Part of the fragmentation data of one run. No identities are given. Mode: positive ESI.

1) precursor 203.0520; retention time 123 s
88.1235 38%
114.1464 10%
116.1430 50%
117.1340 10%
126.1632 23%
143.0810 100%
144.1261 12%
158.1150 37%
159.1817 5%
160.0540 40%
172.0697 61%
184.2106 9%
185.1724 78%
186.0793 51%

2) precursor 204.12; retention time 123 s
60.0875 12%
85.0576 100%
144.1682 6%
145.0581 88%

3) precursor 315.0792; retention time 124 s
136.0408 3%
137.0859 6%
138.0614 5%
154.0039 5%
156.0227 3%
182.0249 55%
194.9952 3%
211.0469 5%
225.0439 3%
239.1066 16%
253.1617 6%
256.1411 7%
257.1065 100%
271.1056 6%

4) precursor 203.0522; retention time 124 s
81.0168 6%
82.9381 8%
87.9878 44%
100.0772 68%
117.0409 15%
126.1522 25%
143.0303 100%
158.2028 57%
160.0302 20%
172.1399 53%
175.0677 25%
185.0456 93%
185.9879 29%
188.1812 8%

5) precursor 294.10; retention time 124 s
132.1031 19%
133.1215 11%
160.1186 100%
161.0765 85%
247.1414 6%
248.1927 14%

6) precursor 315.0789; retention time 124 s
136.0984 3%
137.1054 7%
138.0667 5%
153.9981 4%
156.0189 3%
182.0110 57%
211.0526 6%
225.0740 4%
239.0929 17%
253.1211 6%
256.1344 7%
257.1245 100%
258.0971 3%
271.1376 7%

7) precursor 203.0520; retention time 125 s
88.0757 55%
100.1115 52%
116.1334 48%
125.0748 25%
126.1533 27%
133.1166 20%
143.0527 100%
158.1407 64%
159.1280 11%
160.0117 45%
172.1350 57%
175.0631 22%
185.0300 89%
186.1932 17%

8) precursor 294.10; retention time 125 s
132.1097 18%
133.0974 10%
160.0892 100%
161.0450 86%
247.1413 6%
248.1148 13%

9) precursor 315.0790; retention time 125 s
137.1348 7%
138.0499 7%
154.0027 4%
156.1305 3%
181.0627 3%
182.0404 57%
195.0189 3%
211.0499 5%
225.1310 3%
239.0815 17%
253.1086 7%
256.1405 7%
257.1106 100%
271.1409 6%

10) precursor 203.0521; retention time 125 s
88.0647 43%
100.0909 50%
105.0636 11%
125.1619 23%
126.1513 13%
143.0458 62%
157.2049 11%
158.2021 14%
159.1573 13%
160.1025 35%
172.2170 37%
175.1028 18%
185.2096 100%
186.0810 31%

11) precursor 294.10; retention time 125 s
132.1224 19%
133.1129 10%
160.1002 100%
161.0750 76%
247.1730 7%
248.1540 12%

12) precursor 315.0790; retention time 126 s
136.0326 3%
137.1095 8%
138.0774 6%
154.0737 4%
156.0544 3%
182.0164 59%
195.0587 3%
211.0541 6%
225.1318 3%
239.0777 16%
253.1417 6%
256.1880 8%
257.1447 100%
271.1288 6%

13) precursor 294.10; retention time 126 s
132.0745 19%
133.0730 13%
160.0753 100%
161.0448 95%
247.1424 6%
248.1317 16%

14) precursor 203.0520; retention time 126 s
88.0676 32%
100.1195 47%
116.1044 34%
117.0856 20%
133.1255 26%
143.0916 54%
158.1590 19%
159.1628 20%
160.1988 31%
161.1283 17%
172.2161 55%
175.1909 31%
185.0801 100%
186.0043 50%

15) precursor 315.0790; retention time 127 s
136.0454 3%
137.1188 7%
138.0614 6%
154.0063 4%
182.0404 57%
195.0550 3%
211.0616 6%
225.0702 3%
239.0988 16%
253.1097 6%
256.1313 6%
257.1372 100%
258.1027 3%
271.1365 6%

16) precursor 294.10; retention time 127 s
132.0492 18%
133.0533 13%
160.0581 100%
161.0426 100%
247.0588 5%
248.1319 17%

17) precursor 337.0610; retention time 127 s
132.0493 7%
138.1182 7%
146.0827 5%
175.0967 23%
203.0995 100%
204.0208 72%
217.0797 63%
221.0813 11%
233.0934 20%
247.1138 88%
275.1716 7%
279.1174 65%
291.1115 12%
293.1264 12%

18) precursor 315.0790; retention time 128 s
136.0552 3%
137.1055 6%
138.0629 6%
154.0547 4%
156.0942 3%
182.0386 59%
195.0501 3%
211.0652 5%
225.0813 3%
239.1107 17%
253.1291 6%
256.1585 7%
257.1195 100%
271.1636 9%

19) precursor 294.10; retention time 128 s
132.0741 19%
133.1027 8%
160.0933 100%
161.0388 67%
247.1577 7%
248.1213 11%

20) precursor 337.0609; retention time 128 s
132.0638 7%
138.1294 7%
146.0901 4%
175.0880 25%
203.1044 100%
204.0359 72%
217.1085 71%
221.1004 13%
233.0990 20%
247.1235 96%
275.1752 7%
279.1344 63%
291.1337 13%
293.1601 12%

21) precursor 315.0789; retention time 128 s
136.0636 4%
137.1287 7%
138.0908 6%
154.1504 4%
182.0343 57%
195.0291 3%
211.0626 5%
225.1080 3%
239.0708 18%
253.1308 5%
256.1486 7%
257.1340 100%
258.1395 4%
271.1513 7%

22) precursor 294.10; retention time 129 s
132.0730 18%
133.0771 8%
160.0730 100%
161.0426 68%
247.1533 7%
248.1260 10%

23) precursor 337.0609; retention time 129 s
132.0459 7%
138.0811 6%
146.0740 4%
175.0789 24%
203.0696 100%
204.0098 71%
217.0593 64%
221.0850 12%
233.0791 19%
247.1083 90%
275.1194 7%
279.1052 69%
291.1156 12%
293.1469 13%

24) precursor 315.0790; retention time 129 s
136.1007 3%
137.1376 6%
138.0835 5%
154.0257 4%
182.0537 55%
195.0931 4%
211.1482 6%
225.1960 3%
239.1246 17%
253.1705 6%
256.2014 7%
257.1594 100%
258.1036 3%
271.1852 7%

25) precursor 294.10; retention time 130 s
132.0772 18%
133.1049 10%
160.1206 100%
161.0750 78%
247.1500 6%
248.1827 12%

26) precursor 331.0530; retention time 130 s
142.9416 1%
225.1972 12%
243.2605 3%
251.1710 3%
253.1751 2%
255.1978 1%
269.1026 29%
271.0680 3%
273.1285 3%
287.1391 100%
295.1161 2%
312.7467 2%

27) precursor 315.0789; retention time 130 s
137.1117 6%
138.0405 7%
153.9940 4%
156.0220 3%
182.0450 60%
195.0370 3%
211.0688 5%
225.1214 3%
239.1028 15%
253.0978 6%
256.1666 9%
257.1162 100%
258.0595 4%
271.1427 6%

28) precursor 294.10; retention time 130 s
132.0977 17%
133.0732 11%
160.0822 100%
161.0729 82%
247.0947 6%
248.1288 13%

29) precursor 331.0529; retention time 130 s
198.0532 2%
207.1912 2%
225.0389 11%
243.2325 1%
251.1378 2%
255.1059 1%
269.0859 27%
271.0498 3%
273.1754 3%
285.0247 1%
287.1432 100%
292.9019 1%
313.3591 3%

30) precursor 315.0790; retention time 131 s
136.0991 3%
137.1525 6%
138.0930 5%
154.0414 5%
182.0761 55%
195.0763 4%
211.1090 5%
225.1259 4%
239.1322 15%
253.1588 6%
256.1730 6%
257.1598 100%
258.1172 5%
271.1829 6%

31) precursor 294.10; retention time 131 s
132.1030 18%
133.0877 12%
160.0479 100%
161.0746 88%
247.1502 6%
248.1368 14%

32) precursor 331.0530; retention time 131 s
207.1393 2%
225.1038 14%
243.2146 1%
251.1808 1%
253.0561 1%
269.1157 24%
271.1843 3%
273.2032 2%
287.1273 100%
313.3291 1%

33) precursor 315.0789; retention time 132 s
136.0565 3%
137.1293 7%
138.0609 6%
154.0517 3%
182.0425 57%
195.1035 3%
211.1581 6%
225.0798 3%
239.1030 17%
253.1655 7%
256.1497 6%
257.1253 100%
258.2166 3%
271.1561 7%

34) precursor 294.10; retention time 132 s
132.1249 18%
133.1378 11%
160.0909 100%
161.0965 75%
247.1724 6%
248.1829 14%

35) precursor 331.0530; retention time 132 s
198.0805 2%
207.0508 2%
225.0598 11%
251.1603 3%
269.1300 26%
271.1227 2%
273.1162 1%
285.2400 1%
287.1476 100%
313.2891 2%

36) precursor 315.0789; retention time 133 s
137.1237 7%
138.0957 6%
153.9770 4%
156.0088 3%
182.0355 57%
195.0685 3%
211.1031 7%
225.2093 4%
239.0913 17%
253.1187 6%
256.1375 7%
257.1335 100%
258.1119 5%
271.1649 7%

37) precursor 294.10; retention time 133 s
132.0890 18%
133.0910 8%
160.0796 100%
161.0465 66%
247.1301 8%
248.1166 11%

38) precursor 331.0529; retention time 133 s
207.1839 2%
225.0933 14%
227.1987 2%
243.0677 2%
251.1463 1%
269.1353 33%
271.1168 3%
287.1266 100%

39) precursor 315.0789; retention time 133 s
136.0567 3%
137.1419 7%
138.0986 6%
154.0330 4%
156.0318 3%
182.0258 58%
195.0668 4%
211.0905 6%
225.1960 3%
239.0897 17%
253.1460 6%
256.1444 7%
257.1252 100%
271.1359 6%

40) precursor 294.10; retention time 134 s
132.0858 18%
133.0800 12%
160.0656 100%
161.0575 86%
247.0864 6%
248.1095 13%

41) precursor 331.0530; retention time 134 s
198.0766 1%
225.1075 12%
243.0900 1%
251.1499 2%
269.0971 27%
271.0881 4%
287.1264 100%
313.3694 2%

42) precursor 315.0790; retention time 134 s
136.0514 3%
137.0977 6%
138.0383 6%
154.0432 4%
156.0309 3%
182.0582 56%
195.0230 4%
211.0793 5%
239.0985 16%
253.1394 7%
256.1335 7%
257.1452 100%
258.1387 4%
271.1301 7%

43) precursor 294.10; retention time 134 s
132.1116 20%
133.0780 10%
160.1097 100%
161.0542 80%
247.1173 5%
248.1576 13%

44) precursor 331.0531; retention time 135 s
198.0459 1%
207.0977 1%
225.0551 11%
243.0535 2%
251.1263 2%
269.0748 28%
271.1323 3%
273.1233 2%
287.1533 100%
313.2296 1%

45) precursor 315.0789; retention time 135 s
137.1284 7%
138.0580 6%
154.0255 3%
156.0265 3%
182.0354 54%
195.0259 3%
211.1197 6%
225.1230 4%
239.0844 17%
253.1286 6%
256.1738 8%
257.1361 100%
258.1319 5%
271.1498 7%

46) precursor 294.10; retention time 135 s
132.0829 19%
133.0776 8%
160.0404 100%
161.0378 69%
247.0927 8%
248.1023 10%

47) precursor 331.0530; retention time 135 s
207.1660 1%
225.0812 12%
227.0429 1%
243.2249 2%
251.0967 2%
255.1721 1%
269.0846 28%
271.0565 3%
273.1406 1%
285.1606 1%
287.1154 100%
313.3209 2%

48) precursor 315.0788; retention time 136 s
136.0558 3%
137.1535 7%
138.0536 6%
154.0124 4%
156.0327 3%
182.0388 57%
195.0778 3%
211.0644 6%
225.1218 3%
239.1273 17%
253.1458 6%
256.1472 8%
257.1387 100%
271.1543 7%

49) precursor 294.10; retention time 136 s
132.0930 20%
133.0854 9%
134.1289 1%
160.0776 100%
161.0565 70%
247.1084 7%
248.1585 12%

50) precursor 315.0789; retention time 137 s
136.0756 4%
137.1073 8%
138.0700 7%
154.0285 4%
182.0097 60%
195.1395 3%
211.0635 5%
225.1096 3%
239.0982 17%
253.1454 6%
256.1316 6%
257.1385 100%
258.1418 5%
271.1280 8%

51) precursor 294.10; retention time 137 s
132.0644 18%
133.0729 9%
160.0634 100%
161.0441 65%
247.1116 6%
248.1295 10%

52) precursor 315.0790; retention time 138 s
136.0594 3%
137.1285 7%
138.0328 6%
153.9745 4%
156.0903 3%
182.0378 57%
211.0301 6%
225.1101 3%
239.1058 16%
253.1497 7%
256.1436 6%
257.1367 100%
258.0943 3%
271.1321 7%

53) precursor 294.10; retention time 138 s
132.1244 18%
133.1197 9%
160.1242 100%
161.0876 75%
247.1964 6%
248.1915 12%

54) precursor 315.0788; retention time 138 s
136.0576 3%
138.1021 6%
154.0397 4%
156.0681 3%
182.0709 58%
195.0664 3%
211.0694 5%
225.1502 4%
239.1092 17%
253.1438 7%
256.1308 8%
257.1560 100%
258.0912 4%
271.1940 8%

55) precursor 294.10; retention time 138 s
132.1129 18%
133.0909 11%
160.1018 100%
161.0596 91%
247.1948 6%
248.1451 13%

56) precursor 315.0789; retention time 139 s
136.0347 3%
137.1258 6%
138.0832 6%
154.0206 4%
182.0403 56%
195.0339 3%
211.0816 5%
225.0787 3%
239.0721 16%
253.1068 6%
256.1020 7%
257.1106 100%
258.1932 3%
271.1281 7%

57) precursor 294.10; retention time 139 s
132.1098 18%
133.1065 10%
160.0951 100%
161.0637 74%
247.1691 7%
248.1643 11%

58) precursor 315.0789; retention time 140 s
137.1704 7%
138.0423 5%
154.0829 4%
156.0715 3%
182.0676 56%
195.1983 4%
211.1163 6%
225.1146 3%
239.1053 16%
253.1345 7%
256.1728 7%
257.1689 100%
258.1360 4%
271.1475 8%

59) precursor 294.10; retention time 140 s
132.0860 17%
133.0781 12%
160.0937 100%
161.0304 99%
247.1105 5%
248.1353 16%

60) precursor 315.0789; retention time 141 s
136.0830 3%
137.1314 6%
138.0882 6%
154.0378 4%
182.0466 59%
195.0288 3%
211.0831 5%
225.1277 3%
239.0988 17%
253.1300 6%
256.1285 7%
257.1205 100%
258.1795 4%
271.1595 7%

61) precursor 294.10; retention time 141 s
132.0906 18%
133.0823 11%
160.1090 100%
161.0668 84%
247.0992 6%
248.1688 14%

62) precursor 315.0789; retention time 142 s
137.1383 7%
138.0879 7%
154.0376 4%
156.0444 3%
182.0475 59%
195.0611 3%
211.1084 5%
225.1231 3%
239.1155 17%
253.1557 7%
256.1617 7%
257.1378 100%
258.1009 4%
271.1673 7%

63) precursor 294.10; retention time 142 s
132.0932 21%
133.1048 13%
160.0611 99%
161.0654 100%
247.1439 5%
248.1568 16%

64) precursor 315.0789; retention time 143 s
137.1325 7%
138.1564 6%
154.0061 4%
156.0277 3%
182.0537 57%
195.1271 3%
211.0909 7%
225.0773 4%
239.1333 18%
253.1285 7%
256.1518 7%
257.1388 100%
258.0930 5%
271.1259 6%

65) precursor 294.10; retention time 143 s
132.0917 18%
133.0810 12%
160.0584 100%
161.0678 89%
247.1492 5%
248.1485 13%

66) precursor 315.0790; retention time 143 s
137.1404 7%
138.0857 7%
154.0348 3%
156.0586 3%
182.0490 56%
195.0140 3%
211.0572 5%
225.1239 3%
239.0865 16%
253.1686 7%
256.1226 6%
257.1399 100%
258.1064 3%
271.0985 7%

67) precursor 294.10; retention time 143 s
132.0909 20%
133.0687 12%
160.0487 100%
161.0565 92%
247.1237 6%
248.1038 13%

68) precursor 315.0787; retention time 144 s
137.1063 7%
138.0469 6%
153.9874 4%
181.0808 3%
182.0437 53%
195.0557 4%
211.0798 5%
225.1115 3%
239.0794 16%
253.1113 7%
256.1243 8%
257.1096 100%
258.1460 3%
271.1377 6%

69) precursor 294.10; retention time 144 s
132.0979 17%
133.0598 9%
160.0821 100%
161.0629 65%
247.1656 7%
248.1304 10%

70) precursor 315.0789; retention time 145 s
136.0728 3%
137.1202 7%
138.0383 6%
154.0202 4%
156.1374 3%
182.0571 62%
195.1211 4%
211.0528 6%
239.0757 17%
253.1390 7%
256.1214 7%
257.1447 100%
258.1254 4%
271.1454 8%

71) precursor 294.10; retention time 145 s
132.0915 16%
133.0911 9%
134.0293 1%
160.0847 100%
161.0466 71%
247.1044 7%
248.1542 12%

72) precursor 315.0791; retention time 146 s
136.0145 3%
137.1093 7%
138.0455 7%
154.0398 4%
156.0188 3%
182.0468 58%
195.1218 4%
211.0488 5%
225.0679 4%
239.0916 18%
253.1061 7%
256.1072 8%
257.1273 100%
271.1266 7%

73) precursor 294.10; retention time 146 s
132.1158 18%
133.1047 12%
160.1053 100%
161.0731 91%
247.1351 5%
248.1367 14%

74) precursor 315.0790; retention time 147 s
136.0650 3%
137.1345 7%
138.0783 6%
154.1041 4%
182.0588 57%
195.1285 4%
211.0869 6%
225.1241 3%
239.1324 17%
253.1163 7%
256.1641 7%
257.1549 100%
258.0962 3%
271.1494 7%

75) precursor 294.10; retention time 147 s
132.1195 19%
133.1197 8%
160.0956 100%
161.0805 62%
247.2001 7%
248.1703 11%

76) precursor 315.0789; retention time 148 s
137.1425 7%
138.0594 6%
153.9924 4%
156.0203 3%
182.0659 57%
195.0557 3%
211.0921 5%
225.1143 4%
239.1143 18%
253.1173 6%
256.1256 7%
257.1413 100%
258.1282 3%
271.1360 7%

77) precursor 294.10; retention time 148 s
132.0956 18%
133.0694 9%
160.1022 100%
161.0445 65%
247.1403 6%
248.1165 10%

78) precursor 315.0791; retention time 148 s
136.0679 3%
137.1354 7%
138.0975 6%
154.0409 4%
182.0420 58%
195.1529 3%
211.1090 6%
225.1322 3%
239.1100 17%
253.1599 8%
256.1030 6%
257.1778 100%
258.1307 3%
271.1516 7%

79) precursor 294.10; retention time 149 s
132.1313 17%
133.1451 11%
160.1073 100%
161.0887 85%
247.1425 6%
248.1757 14%

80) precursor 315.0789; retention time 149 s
137.1335 6%
138.0711 6%
154.0463 4%
156.0453 4%
181.0373 3%
182.0296 56%
195.0467 3%
211.0632 5%
225.0637 3%
239.0961 16%
253.1152 7%
256.1349 6%
257.1316 100%
271.1347 7%

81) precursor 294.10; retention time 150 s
132.1071 18%
133.1028 12%
160.0722 100%
161.0636 82%
247.1466 6%
248.1668 14%

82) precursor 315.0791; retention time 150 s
136.0263 3%
137.1204 8%
138.0402 6%
154.0087 4%
156.1277 3%
182.0316 60%
195.0686 4%
211.0800 6%
225.0689 3%
239.0771 16%
253.1466 7%
256.1720 6%
257.1339 100%
271.1431 8%

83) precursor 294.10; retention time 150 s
132.1063 18%
133.0946 8%
160.0812 100%
161.0684 69%
247.1381 6%
248.1564 11%

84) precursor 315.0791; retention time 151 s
136.1100 3%
137.1176 6%
138.0721 6%
154.0750 4%
156.0333 4%
182.0220 57%
211.0489 6%
225.0956 3%
239.0878 15%
253.1093 8%
256.1243 6%
257.1380 100%
258.0999 3%
271.1291 8%

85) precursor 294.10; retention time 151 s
132.0946 20%
133.0903 11%
160.0850 100%
161.0645 86%
247.1254 5%
248.1267 15%

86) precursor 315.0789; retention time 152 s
136.0611 4%
137.1182 6%
138.0768 7%
153.9944 4%
156.0642 3%
182.0608 63%
211.0934 6%
225.0746 3%
239.1483 18%
253.1312 8%
256.1477 7%
257.1541 100%
258.1345 4%
271.1730 7%

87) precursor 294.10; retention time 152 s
132.0573 19%
133.0421 13%
160.0766 100%
161.0360 97%
247.1580 4%
248.1169 15%

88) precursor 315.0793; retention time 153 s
137.1207 6%
138.0519 7%
154.0112 4%
156.0057 3%
182.0306 59%
195.0532 3%
211.0535 5%
225.0499 3%
239.0827 18%
253.1046 7%
256.1046 7%
257.1059 100%
258.0494 3%
271.1562 8%

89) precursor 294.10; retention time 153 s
132.0604 18%
133.0934 11%
160.0937 100%
161.0585 85%
247.1337 5%
248.1256 13%

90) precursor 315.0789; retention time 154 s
136.0588 3%
137.1179 6%
138.1059 6%
154.0370 4%
156.1070 3%
182.0560 55%
195.0853 3%
211.0852 5%
239.1149 16%
253.1611 7%
256.1378 7%
257.1682 100%
258.1157 4%
271.1559 7%

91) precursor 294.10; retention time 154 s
132.0940 19%
133.1122 13%
160.1341 100%
161.0949 100%
247.1462 5%
248.1534 17%

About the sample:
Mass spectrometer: LTQ Orbitrap Velos (Thermo Scientific)
Study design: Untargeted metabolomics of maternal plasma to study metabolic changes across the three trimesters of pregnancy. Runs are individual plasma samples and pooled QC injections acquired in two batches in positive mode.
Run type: pooled QC
Study: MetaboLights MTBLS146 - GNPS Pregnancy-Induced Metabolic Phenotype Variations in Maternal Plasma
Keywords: Homo sapiens
